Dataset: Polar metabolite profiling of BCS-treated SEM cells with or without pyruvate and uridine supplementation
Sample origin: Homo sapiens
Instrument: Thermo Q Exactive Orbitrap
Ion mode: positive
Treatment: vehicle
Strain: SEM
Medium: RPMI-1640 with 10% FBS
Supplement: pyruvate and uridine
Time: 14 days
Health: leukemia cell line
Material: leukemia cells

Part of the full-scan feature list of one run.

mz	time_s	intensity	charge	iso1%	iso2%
160.060	603	9.2e4	-	-	-
180.065	603	8.4e4	-	-	-
234.096	603	8.1e4	-	-	-
153.065	603	4.9e4	-	-	-
302.085	605	2.1e5	-	-	-
133.060	605	1.8e5	-	-	-
415.078	605	1.6e5	1	34	-
369.036	605	9.1e4	-	-	-
271.103	605	9.1e4	-	-	-
393.288	605	7.8e4	-	-	-
91.054	605	6.7e4	-	-	-
156.101	605	5.9e4	-	-	-
163.079	605	5.9e4	-	-	-
154.049	605	5.4e4	-	-	-
225.079	605	5.2e4	-	-	-
179.063	605	5.1e4	-	-	-
106.086	605	4.5e4	-	-	-
123.116	605	4.1e4	-	-	-
448.045	606	1.7e5	-	-	-
499.061	606	1.6e5	-	-	-
410.071	606	1.2e5	-	-	-
72.044	606	9.9e4	-	-	-
164.055	606	9.2e4	-	-	-
476.095	606	8.7e4	-	-	-
160.096	606	5.9e4	-	-	-
167.033	606	5.7e4	-	-	-
328.123	606	5.6e4	-	-	-
123.080	606	5.6e4	-	-	-
300.200	606	5.4e4	-	-	-
177.054	606	5.2e4	-	-	-
397.067	606	5.1e4	-	-	-
366.081	606	4.9e4	-	-	-
115.050	606	4.6e4	-	-	-
425.041	606	4.0e4	-	-	-
342.041	608	1.8e5	-	-	-
296.130	608	1.8e5	-	-	-
172.071	608	1.5e5	-	-	-
167.068	608	1.1e5	-	-	-
251.087	608	1.1e5	-	-	-
431.071	608	9.2e4	-	-	-
256.029	608	8.1e4	-	-	-
451.048	608	7.2e4	-	-	-
215.016	608	6.9e4	-	-	-
227.183	608	6.2e4	-	-	-
152.070	608	6.0e4	-	-	-
308.089	608	5.9e4	-	-	-
155.045	608	5.8e4	-	-	-
302.049	608	5.5e4	-	-	-
253.066	608	5.5e4	-	-	-
174.112	608	5.0e4	-	-	-
224.076	609	5.5e5	-	-	-
489.112	609	4.3e5	1	27	-
205.081	609	4.0e5	-	-	-
276.118	609	2.0e5	-	-	-
337.086	609	1.5e5	-	-	-
181.083	609	1.5e5	-	-	-
190.199	609	1.4e5	-	-	-
206.065	609	1.4e5	-	-	-
178.070	609	1.2e5	-	-	-
128.034	609	1.2e5	-	-	-
446.092	609	1.2e5	-	-	-
337.029	609	1.1e5	-	-	-
433.037	609	1.0e5	-	-	-
384.092	609	7.0e4	-	-	-
273.118	609	6.9e4	-	-	-
266.087	609	5.6e4	-	-	-
157.133	609	5.5e4	-	-	-
436.339	609	5.2e4	-	-	-
142.086	609	4.5e4	-	-	-
209.153	609	4.1e4	-	-	-
174.039	611	5.7e5	-	-	-
320.107	611	4.4e5	-	-	-
156.029	611	1.9e5	-	-	-
208.044	611	1.4e5	-	-	-
235.055	611	1.2e5	-	-	-
228.071	611	9.2e4	-	-	-
146.044	611	8.7e4	-	-	-
427.084	611	7.9e4	-	-	-
129.018	611	7.3e4	-	-	-
167.081	611	6.6e4	-	-	-
287.086	611	6.5e4	-	-	-
132.029	611	6.1e4	-	-	-
451.117	611	6.1e4	-	-	-
193.158	611	5.0e4	-	-	-
237.195	611	4.8e4	-	-	-
664.451	611	4.6e4	-	-	-
186.062	612	5.6e5	-	-	-
191.066	612	5.2e5	-	-	-
141.040	612	4.0e5	-	-	-
450.016	612	2.7e5	-	-	-
212.042	612	1.2e5	-	-	-
325.041	612	1.1e5	-	-	-
124.039	612	8.6e4	-	-	-
190.034	612	8.6e4	-	-	-
611.094	612	7.6e4	-	-	-
225.071	612	7.6e4	-	-	-
491.031	612	5.9e4	-	-	-
139.111	612	4.5e4	-	-	-
292.113	612	4.3e4	-	-	-
450.003	612	4.3e4	-	-	-
323.106	614	1.3e5	-	-	-
414.057	614	1.1e5	-	-	-
422.107	614	1.0e5	-	-	-
426.988	614	1.0e5	-	-	-
791.146	614	1.0e5	-	-	-
233.076	614	8.3e4	-	-	-
170.117	614	7.5e4	-	-	-
141.018	614	7.1e4	-	-	-
152.056	614	6.5e4	-	-	-
653.051	614	4.9e4	-	-	-
277.102	615	5.8e5	-	-	-
136.061	615	5.8e5	-	-	-
405.007	615	4.8e5	1	8	-
168.065	615	4.6e5	-	-	-
625.109	615	4.0e5	1	20	-
422.034	615	3.7e5	-	-	-
113.107	615	3.5e5	-	-	-
295.112	615	3.2e5	-	-	-
322.075	615	2.9e5	-	-	-
303.081	615	2.9e5	-	-	-
249.107	615	2.8e5	-	-	-
230.065	615	2.6e5	-	-	-
126.055	615	2.5e5	-	-	-
298.076	615	2.5e5	-	-	-
216.086	615	2.4e5	-	-	-
232.081	615	2.4e5	-	-	-
260.075	615	2.0e5	-	-	-
253.103	615	1.7e5	-	-	-
360.111	615	1.7e5	-	-	-
301.065	615	1.6e5	-	-	-
248.076	615	1.5e5	-	-	-
348.068	615	1.5e5	-	-	-
239.065	615	1.3e5	-	-	-
260.052	615	1.1e5	-	-	-
646.039	615	1.1e5	-	-	-
340.085	615	1.0e5	-	-	-
173.055	615	9.8e4	-	-	-
322.015	615	9.3e4	-	-	-
276.070	615	8.8e4	-	-	-
338.340	615	8.7e4	-	-	-
139.050	615	8.4e4	-	-	-
242.065	615	8.3e4	-	-	-
237.107	615	8.1e4	-	-	-
461.357	615	7.4e4	-	-	-
294.081	615	6.7e4	-	-	-
965.091	615	6.5e4	-	-	-
97.028	615	6.2e4	-	-	-
203.066	615	5.9e4	-	-	-
212.164	615	5.4e4	-	-	-
647.454	615	5.2e4	-	-	-
325.075	615	4.6e4	-	-	-
185.055	615	4.4e4	-	-	-
307.064	615	4.3e4	-	-	-
187.079	617	2.3e5	-	-	-
193.143	617	1.0e5	-	-	-
397.123	617	9.7e4	-	-	-
368.080	617	8.4e4	-	-	-
127.039	617	5.3e4	-	-	-
616.067	617	4.9e4	-	-	-
88.075	618	5.0e5	-	-	-
652.048	618	2.2e5	-	-	-
255.008	618	9.4e4	-	-	-
255.064	618	9.0e4	-	-	-
441.113	618	6.3e4	-	-	-
350.070	620	2.8e5	-	-	-
424.087	620	1.5e5	-	-	-
615.148	620	1.5e5	-	-	-
324.057	620	1.2e5	-	-	-
332.060	620	7.9e4	-	-	-
263.049	620	5.7e4	-	-	-
329.060	620	5.3e4	-	-	-
174.997	620	4.9e4	-	-	-
341.026	620	4.5e4	-	-	-
296.096	621	3.7e5	-	-	-
295.112	621	3.1e5	-	-	-
249.107	621	3.1e5	-	-	-
257.076	621	2.0e5	-	-	-
247.092	621	1.6e5	-	-	-
365.080	621	1.6e5	-	-	-
365.066	621	1.5e5	-	-	-
259.092	621	1.2e5	-	-	-
304.065	621	1.0e5	-	-	-
195.076	621	7.4e4	-	-	-
236.076	621	5.0e4	-	-	-
338.118	621	4.7e4	-	-	-
423.091	621	4.4e4	-	-	-
611.178	621	4.3e4	-	-	-
141.066	621	4.2e4	-	-	-
388.252	621	3.9e4	-	-	-
248.123	623	7.5e4	-	-	-
301.076	623	6.9e4	-	-	-
319.086	623	5.5e4	-	-	-
757.079	624	1.6e5	-	-	-
235.092	624	1.0e5	-	-	-
249.045	626	9.6e4	-	-	-
347.165	626	5.9e4	-	-	-
597.998	627	4.0e5	1	29	14
88.112	627	2.4e5	-	-	-
390.062	627	1.2e5	-	-	-
143.154	627	8.6e4	-	-	-
